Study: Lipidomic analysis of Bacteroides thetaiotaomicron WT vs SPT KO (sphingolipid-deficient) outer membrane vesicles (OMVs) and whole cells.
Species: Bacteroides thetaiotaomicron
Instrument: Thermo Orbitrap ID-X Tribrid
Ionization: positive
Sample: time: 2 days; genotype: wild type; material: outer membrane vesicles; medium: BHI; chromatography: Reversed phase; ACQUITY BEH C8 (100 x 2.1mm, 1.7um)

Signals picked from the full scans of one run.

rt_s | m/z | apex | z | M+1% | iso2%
654 | 996.310 | 8.3e4 | - | - | -
655 | 861.679 | 5.5e4 | - | - | -
656 | 557.527 | 3.2e5 | 1 | 41 | 10
656 | 356.352 | 2.3e5 | - | - | -
656 | 745.632 | 1.7e5 | 1 | 46 | -
656 | 552.572 | 8.8e4 | 1 | 46 | -
656 | 535.545 | 2.0e5 | 1 | 33 | -
656 | 1220.345 | 9.4e4 | 1 | 112 | 96
657 | 740.677 | 1.4e5 | 1 | 51 | -
657 | 730.705 | 6.1e4 | 1 | 39 | -
658 | 774.731 | 6.9e4 | 1 | 46 | 51
660 | 578.587 | 2.6e5 | 1 | 48 | -
660 | 561.561 | 2.0e5 | 1 | 46 | -
660 | 790.692 | 1.3e5 | 1 | 67 | -
660 | 795.648 | 1.7e5 | 1 | 57 | -
661 | 783.648 | 3.4e5 | 1 | 52 | 16
661 | 490.822 | 1.0e5 | - | - | -
661 | 778.692 | 2.9e5 | 1 | 54 | 18
661 | 230.907 | 5.9e4 | - | - | -
663 | 502.374 | 1.0e5 | - | - | -
663 | 403.233 | 6.7e4 | - | - | -
663 | 425.215 | 1.4e5 | - | - | -
663 | 821.664 | 5.2e4 | - | - | -
664 | 357.356 | 6.6e4 | - | - | -
665 | 458.348 | 2.1e5 | - | - | -
665 | 759.648 | 2.5e5 | 1 | 50 | 14
665 | 754.692 | 2.2e5 | 1 | 50 | 19
665 | 414.322 | 1.2e5 | - | - | -
665 | 609.558 | 9.9e4 | 1 | 38 | -
665 | 604.603 | 7.3e4 | 1 | 50 | -
665 | 875.695 | 5.3e4 | 1 | 74 | -
666 | 571.543 | 2.7e5 | 1 | 41 | -
666 | 549.561 | 1.5e5 | 1 | 42 | -
666 | 566.587 | 1.1e5 | 1 | 44 | -
667 | 397.295 | 6.6e4 | - | - | -
667 | 546.400 | 6.3e4 | - | - | -
668 | 578.843 | 5.6e4 | - | - | -
669 | 804.708 | 1.6e5 | 1 | 70 | -
669 | 768.530 | 1.1e5 | - | - | -
669 | 809.663 | 2.2e5 | 1 | 58 | 14
